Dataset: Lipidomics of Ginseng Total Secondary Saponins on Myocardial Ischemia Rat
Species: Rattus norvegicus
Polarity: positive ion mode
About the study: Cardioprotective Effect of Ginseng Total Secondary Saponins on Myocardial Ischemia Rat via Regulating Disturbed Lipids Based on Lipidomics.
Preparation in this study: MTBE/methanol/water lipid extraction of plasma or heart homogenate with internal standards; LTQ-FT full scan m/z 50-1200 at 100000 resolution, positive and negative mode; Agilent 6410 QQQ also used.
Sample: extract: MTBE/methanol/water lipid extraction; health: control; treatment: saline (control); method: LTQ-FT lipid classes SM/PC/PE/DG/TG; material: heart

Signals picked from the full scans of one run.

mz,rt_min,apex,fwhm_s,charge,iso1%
724.568,3.29,2.7e3,5,-,-
701.493,3.31,4.5e4,5,1,41
679.511,3.31,3.4e4,5,1,40
696.538,3.31,1.4e4,5,-,-
814.577,3.40,3.3e4,10,1,42
809.621,3.40,4.4e3,13,1,47
792.595,3.42,7.6e3,9,1,53
927.661,3.49,1.2e4,6,1,44
679.511,4.42,8.0e3,27,1,36
702.496,4.49,4.1e3,20,-,-
435.167,4.60,2.7e3,4,-,-
590.237,5.44,1.9e4,7,1,34
426.322,6.19,6.5e3,9,-,-
402.322,6.33,1.0e4,7,1,18
594.161,6.42,1.3e4,7,1,34
440.337,6.70,3.3e3,8,-,-
428.337,6.77,5.5e3,11,-,-
468.309,6.77,2.7e3,4,-,-
663.290,6.86,3.4e4,8,1,31
814.577,6.86,2.5e4,46,1,48
680.316,6.86,1.9e4,9,1,29
679.511,6.86,1.8e4,39,1,36
685.272,6.86,1.2e4,8,1,31
927.661,6.86,6.5e3,17,-,-
542.324,6.93,4.7e4,5,1,27
564.306,6.93,4.9e3,4,-,-
792.595,6.95,8.7e3,16,1,49
696.537,6.95,5.6e3,35,-,-
816.584,6.95,3.4e3,38,-,-
468.308,6.97,7.9e3,5,-,-
647.233,6.97,6.3e3,21,-,-
416.337,6.97,5.9e3,6,-,-
603.251,6.97,2.7e3,18,-,-
625.251,6.98,3.0e4,13,1,27
603.269,7.00,9.0e4,13,1,24
620.295,7.00,4.6e4,12,1,26
500.277,7.02,3.9e4,6,1,28
518.324,7.03,1.1e4,8,-,-
585.259,7.03,3.0e3,10,-,-
524.277,7.05,6.1e3,5,-,-
605.275,7.05,2.8e3,18,-,-
454.353,7.07,9.3e3,6,-,-
495.328,7.10,5.5e3,4,-,-
574.327,7.12,9.1e3,4,-,-
478.353,7.12,5.0e3,6,-,-
478.322,7.12,2.9e3,6,-,-
500.277,7.17,3.1e4,6,-,-
522.259,7.17,5.8e3,5,-,-
701.493,7.19,2.4e4,48,1,41
518.324,7.19,5.5e3,6,1,20
614.330,7.23,2.2e4,6,1,25
597.303,7.23,8.3e3,5,-,-
619.285,7.23,7.9e3,5,-,-
662.329,7.23,5.0e3,6,-,-
638.329,7.28,1.6e5,6,1,30
643.285,7.28,3.8e4,6,1,32
621.303,7.28,3.4e4,6,1,29
792.595,7.28,1.0e4,23,-,-
665.267,7.28,7.4e3,6,-,-
603.293,7.28,6.4e3,6,-,-
809.622,7.28,6.1e3,16,1,69
516.306,7.28,5.1e3,9,-,-
928.664,7.28,3.6e3,16,-,-
494.324,7.30,4.2e4,6,1,23
570.283,7.30,2.2e4,6,1,25
482.324,7.30,9.2e3,5,-,-
522.283,7.30,8.8e3,5,-,-
592.264,7.30,3.8e3,5,-,-
568.264,7.33,3.0e3,6,-,-
430.353,7.35,2.2e4,7,1,28
546.283,7.35,1.8e4,5,-,-
452.277,7.37,4.5e3,6,-,-
568.339,7.42,4.9e5,4,1,31
542.322,7.42,4.1e4,6,-,-
590.322,7.42,4.0e4,4,-,-
614.330,7.47,1.7e4,7,-,-
520.340,7.48,1.3e6,4,1,25
1063.674,7.48,1.3e5,5,-,-
1039.674,7.48,4.4e4,5,-,-
544.339,7.50,2.3e6,6,1,28
1087.674,7.50,1.4e5,6,-,-
1069.626,7.51,1.4e5,6,1,57
1051.579,7.54,1.3e5,5,1,55
526.293,7.56,6.4e5,6,1,30
478.293,7.56,8.3e4,5,-,-
1027.579,7.57,1.1e5,13,-,-
979.578,7.59,4.9e4,4,-,-
502.279,7.59,1.7e4,5,-,-
502.293,7.62,1.3e6,4,1,24
1003.579,7.62,3.5e5,5,1,53
568.340,7.62,2.4e5,6,-,-
1028.582,7.62,5.6e4,9,-,-
1021.626,7.64,4.7e4,6,-,-
520.326,7.64,2.0e4,6,-,-
544.339,7.68,1.4e6,4,1,27
520.340,7.68,7.8e5,6,1,25
526.293,7.68,7.8e5,4,1,28
1051.579,7.68,1.1e5,4,1,68
1045.625,7.68,9.7e4,7,1,60
1069.626,7.68,8.9e4,4,1,64
